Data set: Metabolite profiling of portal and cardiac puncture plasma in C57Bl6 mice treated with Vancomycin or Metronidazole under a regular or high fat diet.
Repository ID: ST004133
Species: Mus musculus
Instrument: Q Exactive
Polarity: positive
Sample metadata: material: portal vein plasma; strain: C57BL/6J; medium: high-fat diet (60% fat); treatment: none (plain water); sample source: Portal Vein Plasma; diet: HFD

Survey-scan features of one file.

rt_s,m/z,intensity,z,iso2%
571,118.085,1.1e6,-,-
571,175.118,8.9e5,1,-
571,157.079,2.3e5,-,-
571,185.068,2.2e5,-,-
571,118.064,2.1e5,-,-
571,129.101,1.2e6,1,-
571,132.076,3.5e5,-,-
572,102.127,5.9e5,-,-
572,498.307,4.0e5,-,-
572,84.080,1.3e6,1,-
572,231.064,3.6e5,1,-
572,191.076,3.4e5,1,-
572,694.917,2.1e5,-,-
572,738.442,2.8e5,2,-
572,163.132,7.9e5,-,-
572,498.641,3.3e5,3,-
573,131.089,1.0e6,1,-
573,204.133,3.5e5,1,-
573,217.153,1.9e5,-,-
574,118.086,9.1e5,-,-
575,167.012,2.1e6,-,-
575,84.959,3.6e5,-,-
575,102.127,6.0e5,-,-
576,188.127,4.5e5,-,-
576,109.075,3.0e5,-,-
579,127.105,1.2e6,1,-
579,109.075,7.4e5,1,-
579,102.127,5.5e5,-,-
580,191.138,3.3e5,1,-
580,122.071,3.2e5,-,-
580,419.995,2.0e5,1,-
580,512.982,4.1e5,3,-
580,102.127,6.3e5,-,-
580,144.101,3.9e5,1,-
582,84.959,3.3e5,-,-
582,122.071,4.7e5,1,-
582,167.012,1.8e6,-,-
582,118.086,4.5e5,-,-
584,75.099,3.0e5,-,-
585,527.658,3.0e5,-,-
586,527.992,2.4e5,1,-
586,118.086,4.4e5,-,-
586,426.747,2.2e5,2,-
587,75.099,2.9e5,-,-
588,84.959,3.1e5,-,-
589,161.127,2.3e6,1,-
589,435.110,2.9e5,1,12
589,413.128,5.0e5,1,12
589,207.068,2.2e5,2,-
589,148.042,3.0e5,1,6
591,167.012,1.6e6,-,-
592,84.959,2.8e5,-,-
592,100.075,2.0e5,-,-
593,158.026,1.1e6,-,-
594,542.333,2.2e5,3,-
596,171.148,6.5e5,-,-
597,241.153,5.1e5,-,-
597,404.172,3.3e5,1,-
597,118.085,3.2e5,-,-
601,118.085,3.1e5,-,-
602,195.122,7.4e5,-,-
602,118.086,3.0e5,-,-
602,145.169,2.1e5,-,-
603,103.122,2.6e5,-,-
603,81.017,2.4e5,-,-
605,84.959,2.1e5,-,-
606,72.080,2.6e5,-,-
606,103.122,1.4e6,1,-
607,161.128,2.5e5,1,-
609,167.012,1.3e6,-,-
609,102.127,5.9e5,-,-
610,171.148,5.7e5,-,-
610,75.099,3.0e5,-,-
613,167.012,1.2e6,-,-
613,163.132,6.9e5,-,-
613,145.096,2.2e5,1,-
618,167.012,1.2e6,-,-
618,163.132,7.3e5,-,-
618,118.085,2.6e5,-,-
621,229.153,2.3e6,1,-
622,175.143,2.7e6,1,-
623,113.107,9.4e5,1,-
625,198.123,2.9e5,1,-
625,171.148,5.7e5,-,-
626,163.132,6.9e5,-,-
627,102.127,5.1e5,-,-
627,118.086,2.4e5,-,-
628,163.132,7.6e5,-,-
630,75.099,3.0e5,-,-
631,147.112,1.8e6,-,-
633,104.106,2.3e5,-,-
633,102.127,5.7e5,-,-
633,111.039,2.0e5,-,-
633,122.546,2.0e5,-,-
634,118.064,2.0e5,-,-
634,171.148,6.1e5,-,-
634,104.106,4.3e5,-,-
636,104.106,5.3e5,1,-
636,537.192,9.9e5,1,4
636,296.064,5.8e5,-,-
636,125.986,1.0e6,-,-
637,241.128,7.0e5,1,-
640,147.112,9.3e5,-,-
640,117.138,2.1e5,-,-
642,102.127,5.8e5,-,-
647,75.099,2.9e5,-,-
653,167.012,9.7e5,-,-
653,163.132,7.5e5,-,-
653,100.111,2.0e5,-,-
653,143.996,2.9e5,-,-
654,167.012,9.8e5,-,-
655,123.593,4.7e5,-,-
655,246.179,2.0e6,1,1
656,163.132,7.5e5,-,-
658,205.154,3.0e5,1,-
659,158.026,1.1e6,-,-
659,171.148,5.4e5,-,-
663,102.127,5.5e5,-,-
663,240.179,2.3e5,-,-
664,102.127,5.3e5,-,-
664,243.142,4.4e5,-,-
665,242.640,2.1e6,1,-
665,484.273,2.2e5,1,7
665,206.054,2.6e5,-,-
669,167.012,9.7e5,-,-
670,81.017,2.0e5,-,-
670,171.148,5.4e5,-,-
670,102.127,5.3e5,-,-
671,129.101,1.9e5,-,-
673,129.101,3.7e5,-,-
675,102.127,5.4e5,-,-
675,129.101,7.4e5,1,-
677,167.012,9.5e5,-,-
679,102.127,5.2e5,-,-
679,167.012,1.0e6,-,-
679,214.646,1.1e6,2,-
679,122.546,2.3e5,-,-
679,111.038,2.0e5,-,-
680,130.086,3.0e5,1,-
681,102.127,5.0e5,-,-
686,163.132,7.6e5,-,-
686,102.127,5.3e5,-,-
688,102.127,4.9e5,-,-
688,132.101,2.0e5,-,-
688,102.127,5.4e5,-,-
688,81.017,2.0e5,-,-
691,179.127,2.2e6,2,-
691,357.247,9.0e5,1,2
691,167.012,9.0e5,-,-
696,163.132,7.0e5,-,-
696,167.012,9.4e5,-,-
700,167.012,9.1e5,-,-
700,163.132,7.2e5,-,-
702,151.096,4.8e5,-,-
702,171.148,5.3e5,-,-
702,118.064,2.0e5,-,-
707,369.247,2.0e5,-,-
707,185.127,5.6e5,2,-
707,75.099,2.7e5,-,-
707,102.127,5.1e5,-,-
707,146.164,1.1e6,1,-
710,163.132,7.4e5,-,-
718,163.132,6.8e5,-,-
719,167.012,8.3e5,-,-
723,102.127,5.1e5,-,-
723,167.012,9.4e5,-,-
723,171.148,5.1e5,-,-
726,171.148,5.1e5,-,-
729,79.021,2.8e6,-,-
734,163.132,7.6e5,-,-
737,163.132,7.0e5,-,-
738,171.148,5.1e5,-,-
738,167.012,9.0e5,-,-
742,102.127,5.1e5,-,-
742,171.148,4.9e5,-,-
742,167.012,8.6e5,-,-
745,171.148,4.9e5,-,-
748,79.021,3.0e6,-,-
748,167.012,8.5e5,-,-
756,167.012,8.8e5,-,-
756,125.986,7.4e5,-,-
756,102.127,4.5e5,-,-
756,79.021,2.7e6,-,-
763,79.021,2.9e6,-,-
767,102.127,4.8e5,-,-
767,100.075,1.9e5,-,-
769,79.021,2.8e6,-,-
771,279.684,2.7e5,2,-
772,163.132,7.8e5,-,-
772,171.148,5.2e5,-,-
774,102.127,4.5e5,-,-
776,163.132,7.6e5,-,-
782,171.148,5.2e5,-,-
783,163.132,7.6e5,-,-
787,102.127,4.4e5,-,-
790,79.021,2.4e6,-,-
790,79.021,2.7e6,-,-
793,102.127,4.3e5,-,-
793,79.021,2.6e6,-,-
795,79.021,2.7e6,-,-
795,102.127,4.4e5,-,-
798,102.127,4.4e5,-,-
799,163.132,7.6e5,-,-
800,75.099,2.2e5,-,-
800,102.127,4.5e5,-,-
801,102.127,4.1e5,-,-
801,79.021,2.6e6,-,-
803,75.099,2.2e5,-,-
804,102.127,4.1e5,-,-
806,79.021,2.4e6,-,-
807,102.127,4.5e5,-,-
807,79.021,2.6e6,-,-
808,135.101,2.9e5,-,-
808,75.099,2.4e5,-,-
809,79.021,2.6e6,-,-
810,163.132,7.5e5,-,-
810,79.021,2.3e6,-,-
815,75.100,2.2e5,-,-
815,102.127,4.2e5,-,-
817,79.021,2.5e6,-,-
818,79.021,2.7e6,-,-
818,167.012,8.4e5,-,-
818,102.127,4.6e5,-,-
818,163.132,8.0e5,-,-
823,102.127,4.5e5,-,-
824,171.148,4.7e5,-,-
825,163.132,7.5e5,-,-
826,79.021,2.4e6,-,-
827,79.021,2.3e6,-,-
827,135.101,2.7e5,-,-
828,79.021,2.3e6,-,-
829,102.127,4.2e5,-,-
833,171.148,4.8e5,-,-
833,102.127,4.4e5,-,-
833,79.021,2.4e6,-,-
833,163.132,8.2e5,-,-
833,167.012,8.2e5,-,-
840,79.021,2.2e6,-,-
840,163.132,7.7e5,-,-
841,102.127,4.4e5,-,-
843,79.021,2.2e6,-,-
843,102.127,4.4e5,-,-
843,171.148,4.8e5,-,-
845,79.021,2.1e6,-,-
846,79.021,2.2e6,-,-
847,102.127,4.3e5,-,-
851,102.127,4.2e5,-,-
851,79.021,2.0e6,-,-
853,102.127,4.3e5,-,-
854,102.127,4.3e5,-,-
858,102.127,4.3e5,-,-
859,75.099,2.5e5,-,-
859,79.021,2.1e6,-,-
859,163.132,7.5e5,-,-
864,79.021,2.0e6,-,-
865,163.132,7.8e5,-,-
867,102.127,4.4e5,-,-
870,171.148,4.6e5,-,-
872,102.127,4.3e5,-,-
872,79.021,2.0e6,-,-
873,163.132,7.7e5,-,-
873,171.148,4.6e5,-,-
873,259.146,2.2e5,-,-
874,102.127,4.4e5,-,-
876,79.021,1.9e6,-,-
879,102.127,4.2e5,-,-
880,167.012,8.7e5,-,-
880,163.132,7.6e5,-,-
881,79.021,1.9e6,-,-
882,75.099,2.2e5,-,-
883,102.127,4.5e5,-,-
883,79.021,2.0e6,-,-
883,102.127,4.2e5,-,-
885,163.132,7.8e5,-,-
885,171.148,4.6e5,-,-
887,79.021,2.0e6,-,-
891,79.021,1.7e6,-,-
894,159.968,2.5e5,-,-
894,171.148,4.6e5,-,-
897,102.127,4.4e5,-,-
897,75.100,1.9e5,-,-
900,79.021,1.7e6,-,-
900,79.021,1.8e6,-,-
901,102.127,4.5e5,-,-
902,79.021,1.8e6,-,-
906,79.021,1.8e6,-,-
907,79.021,1.6e6,-,-
908,102.127,4.6e5,-,-
909,171.148,4.7e5,-,-
910,79.021,1.8e6,-,-
910,102.127,4.3e5,-,-
912,163.132,7.8e5,-,-
912,102.127,4.3e5,-,-
912,206.151,8.3e5,2,-
916,102.127,4.4e5,-,-
918,163.132,7.4e5,-,-
919,79.021,1.7e6,-,-
919,141.958,4.3e5,-,-
921,100.075,2.1e5,-,-
922,163.132,7.8e5,-,-
922,171.148,4.6e5,-,-
924,171.148,4.5e5,-,-
925,163.132,7.6e5,-,-
928,79.021,1.7e6,-,-
930,102.127,4.7e5,-,-
930,75.100,2.3e5,-,-
932,163.132,7.8e5,-,-
933,171.148,4.4e5,-,-
935,79.021,1.5e6,-,-
936,79.021,1.6e6,-,-
937,171.148,4.5e5,-,-
937,102.127,4.3e5,-,-
937,79.021,1.6e6,-,-
939,102.127,4.1e5,-,-
939,79.021,1.6e6,-,-
941,75.099,2.4e5,-,-
943,102.127,4.3e5,-,-
943,79.021,1.6e6,-,-
943,171.148,4.5e5,-,-
946,102.127,4.2e5,-,-
946,79.021,1.6e6,-,-
947,79.021,1.6e6,-,-
949,102.127,4.2e5,-,-
950,79.021,1.5e6,-,-
950,196.153,2.3e5,-,-
951,163.132,8.0e5,-,-
951,79.021,1.5e6,-,-
952,79.021,1.7e6,-,-
952,182.984,1.2e6,-,-
952,167.012,8.9e5,-,-
952,102.127,4.6e5,-,-
953,79.021,1.5e6,-,-
955,102.127,4.3e5,-,-
958,79.021,1.6e6,-,-
959,231.115,1.4e6,-,-
959,102.127,4.3e5,-,-
